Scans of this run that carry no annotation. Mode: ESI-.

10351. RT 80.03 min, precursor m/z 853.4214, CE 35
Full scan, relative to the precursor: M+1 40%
339.171 ... 31
479.168 ... 28
581.328 ... 34
713.598 ... 29
737.333 ... 72
747.597 ... 29
764.841 ... 41
775.329 ... 50
777.608 ... 42
806.766 ... 38
809.480 ... 42
811.767 ... 36
835.303 ... 39
837.315 ... 100

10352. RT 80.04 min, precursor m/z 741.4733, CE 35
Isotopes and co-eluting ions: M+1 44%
253.070 ... 5
277.315 ... 12
280.312 ... 4
281.303 ... 3
483.330 ... 3
487.214 ... 3
505.326 ... 100

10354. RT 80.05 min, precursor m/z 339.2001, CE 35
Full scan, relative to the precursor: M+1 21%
170.021 ... 3
182.994 ... 100
184.060 ... 9
197.120 ... 9
275.249 ... 5
295.221 ... 7
321.252 ... 21
323.377 ... 4

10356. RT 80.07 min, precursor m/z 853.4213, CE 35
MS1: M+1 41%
717.433 ... 20
731.383 ... 23
735.392 ... 69
737.254 ... 11
749.417 ... 14
753.463 ... 10
773.478 ... 29
775.544 ... 43
791.381 ... 29
793.265 ... 43
809.391 ... 21
817.375 ... 25
823.523 ... 11
835.367 ... 100

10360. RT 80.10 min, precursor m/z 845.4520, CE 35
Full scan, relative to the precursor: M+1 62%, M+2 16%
277.301 ... 5
397.160 ... 8
405.424 ... 5
515.266 ... 3
567.345 ... 32
585.301 ... 100
665.457 ... 8
780.969 ... 29
799.613 ... 4
827.204 ... 7

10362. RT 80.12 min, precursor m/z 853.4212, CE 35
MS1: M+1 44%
679.406 ... 9
717.310 ... 22
719.282 ... 12
731.288 ... 7
735.365 ... 58
745.423 ... 11
763.343 ... 11
773.494 ... 14
775.308 ... 34
791.311 ... 26
793.367 ... 33
809.440 ... 8
817.408 ... 7
835.334 ... 100

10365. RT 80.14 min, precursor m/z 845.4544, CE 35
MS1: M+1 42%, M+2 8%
397.382 ... 4
405.255 ... 6
423.368 ... 5
567.251 ... 51
580.972 ... 6
585.282 ... 100
665.428 ... 15
683.718 ... 4
780.864 ... 85
801.097 ... 7
827.555 ... 7

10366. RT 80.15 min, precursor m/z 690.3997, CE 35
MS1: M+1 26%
213.164 ... 9
231.155 ... 83
279.264 ... 100
447.238 ... 6
458.384 ... 9
476.310 ... 89
510.515 ... 5
581.918 ... 12
606.130 ... 7
615.305 ... 8
628.487 ... 6
644.312 ... 9
653.442 ... 6
672.343 ... 4

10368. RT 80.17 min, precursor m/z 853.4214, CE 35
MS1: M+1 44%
478.371 ... 13
680.070 ... 15
718.239 ... 24
736.464 ... 46
738.484 ... 12
762.142 ... 11
764.424 ... 34
774.502 ... 24
776.223 ... 34
792.403 ... 20
794.392 ... 23
808.184 ... 44
810.773 ... 12
836.439 ... 100

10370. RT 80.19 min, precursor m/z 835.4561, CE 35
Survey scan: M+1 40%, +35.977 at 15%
260.123 ... 32
303.187 ... 4
321.332 ... 100
540.631 ... 3
583.347 ... 9
761.355 ... 4
773.436 ... 44
775.385 ... 73
787.434 ... 9
789.057 ... 3
791.482 ... 9
799.380 ... 6
805.548 ... 17
817.433 ... 100

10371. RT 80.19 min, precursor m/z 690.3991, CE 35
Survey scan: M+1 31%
213.057 ... 6
231.214 ... 62
256.897 ... 4
279.305 ... 92
291.292 ... 4
413.146 ... 4
440.366 ... 7
476.383 ... 100
575.622 ... 4
644.130 ... 12
646.206 ... 8
660.406 ... 4
671.280 ... 12
672.911 ... 8

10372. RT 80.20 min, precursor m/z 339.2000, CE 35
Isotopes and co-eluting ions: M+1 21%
169.884 ... 6
183.021 ... 100
184.096 ... 10
197.041 ... 5
225.135 ... 3
226.127 ... 4
239.067 ... 5
275.200 ... 3
279.221 ... 4
293.238 ... 3
321.153 ... 24
323.238 ... 5

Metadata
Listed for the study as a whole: Petroselinum crispum, blank sample
Mass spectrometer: LTQ-FT (Thermo Fisher Scientific)
Sample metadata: organism: Petroselinum crispum; cultivar: Paramount; treatment: greenhouse grown, 34S labeled
Study: LC-MS analysis of parsley
